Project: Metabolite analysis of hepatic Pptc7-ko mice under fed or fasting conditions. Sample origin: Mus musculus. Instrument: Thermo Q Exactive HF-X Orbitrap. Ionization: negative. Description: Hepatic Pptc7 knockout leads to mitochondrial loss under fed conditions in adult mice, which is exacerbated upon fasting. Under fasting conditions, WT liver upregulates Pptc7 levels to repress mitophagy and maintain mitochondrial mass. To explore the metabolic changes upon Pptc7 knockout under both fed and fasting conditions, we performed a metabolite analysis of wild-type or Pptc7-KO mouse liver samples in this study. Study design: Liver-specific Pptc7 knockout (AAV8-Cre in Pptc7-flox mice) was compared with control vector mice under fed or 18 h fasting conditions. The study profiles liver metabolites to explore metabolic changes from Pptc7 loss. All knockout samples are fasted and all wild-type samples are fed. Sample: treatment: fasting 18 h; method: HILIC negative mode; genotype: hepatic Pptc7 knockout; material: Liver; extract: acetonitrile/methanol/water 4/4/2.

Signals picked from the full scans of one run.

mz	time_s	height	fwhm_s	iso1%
276.9431	39	7.6e5	7	-
365.2338	39	6.9e5	8	-
82.9532	40	3.8e6	5	-
246.9403	40	1.5e6	5	-
820.5136	40	6.0e5	6	-
84.9502	40	1.5e6	5	-
114.9351	40	1.1e6	5	-
741.5276	40	9.4e5	9	-
434.2373	40	6.7e5	4	-
432.2213	41	1.7e6	4	28
248.1326	41	1.2e6	4	-
115.9196	41	1.1e6	9	-
112.6905	41	9.0e5	6	-
340.2030	41	6.9e5	11	-
213.9369	41	6.1e5	6	-
275.1437	41	1.1e6	3	-
437.2409	41	9.8e5	9	-
388.2529	41	8.9e5	3	-
299.2594	41	7.9e5	5	-
356.1036	41	7.3e5	15	-
386.2377	42	1.6e6	4	-
362.2377	42	9.6e5	5	-
131.9435	42	5.6e5	9	-
239.1266	42	1.1e6	3	-
210.9623	42	8.5e5	11	-
113.2803	42	8.0e5	6	-
172.9401	42	7.4e5	4	-
213.9635	43	4.4e6	5	9
627.5013	43	3.4e6	3	45
354.1747	43	1.7e6	3	15
332.1902	43	1.6e6	4	-
356.1903	43	8.5e5	4	-
112.6271	43	7.2e5	6	-
358.2059	43	7.1e5	4	-
723.4864	43	6.0e5	4	-
384.2221	43	5.6e5	5	-
130.9433	43	4.9e6	9	-
271.2281	43	1.9e6	4	18
337.0390	43	1.9e6	6	20
330.1755	43	1.6e6	4	-
134.8938	43	8.0e5	5	-
101.9329	43	7.0e5	9	-
105.9193	44	4.0e6	3	-
143.1070	44	1.6e6	4	-
101.9220	44	7.9e5	3	-
107.9194	44	6.9e5	3	-
140.9854	44	6.4e5	16	-
103.9201	44	1.7e6	3	-
202.0540	44	8.3e5	4	-
344.1538	44	6.3e5	4	-
162.9022	44	6.2e5	3	-
736.5219	45	2.4e6	4	40
243.1965	45	1.4e6	3	-
200.9893	45	1.3e6	4	-
304.1591	45	9.7e5	4	-
202.0176	45	5.8e5	5	-
260.0235	45	2.9e6	3	-
353.0338	45	2.2e6	3	20
91.0292	45	9.4e5	14	-
158.9517	45	8.8e5	4	-
129.0913	45	6.7e5	5	-
267.1967	45	5.9e5	4	-
156.9451	46	9.6e5	4	-
182.0453	47	2.2e6	5	-
241.1808	47	1.1e6	5	-
316.1225	47	5.8e5	4	-
194.9600	47	5.8e5	3	-
379.2524	47	5.6e5	12	-
293.1760	47	4.5e6	4	18
499.3090	47	1.4e6	5	37
236.1053	47	1.2e6	4	-
221.1545	47	1.1e6	3	-
115.0755	47	9.9e5	7	-
228.0698	47	8.4e5	3	-
257.9900	47	6.4e5	4	-
430.8357	47	6.0e5	13	-
232.9789	48	4.0e6	56	-
173.9569	48	2.8e6	56	13
370.8689	48	2.6e6	17	-
174.9541	48	1.8e6	56	-
349.2021	48	1.4e6	7	24
188.0382	48	1.4e6	5	-
158.9383	48	1.2e6	8	-
127.0141	48	1.2e6	5	-
494.2952	48	9.3e5	4	-
332.1539	48	8.4e5	4	-
817.5038	48	6.7e5	5	-
215.1649	48	5.7e5	6	-
155.9462	48	5.6e5	17	-
277.0597	48	5.5e5	5	-
501.3229	48	1.1e6	4	35
267.1603	48	1.0e6	12	-
101.0235	49	7.0e5	8	-
207.0118	49	5.8e5	4	-
248.9390	49	5.6e5	3	-
254.9611	49	3.3e6	56	-
85.0034	49	1.8e6	38	-
476.2481	49	1.7e6	4	31
396.9310	49	1.3e6	21	21
329.1543	49	8.8e5	3	-
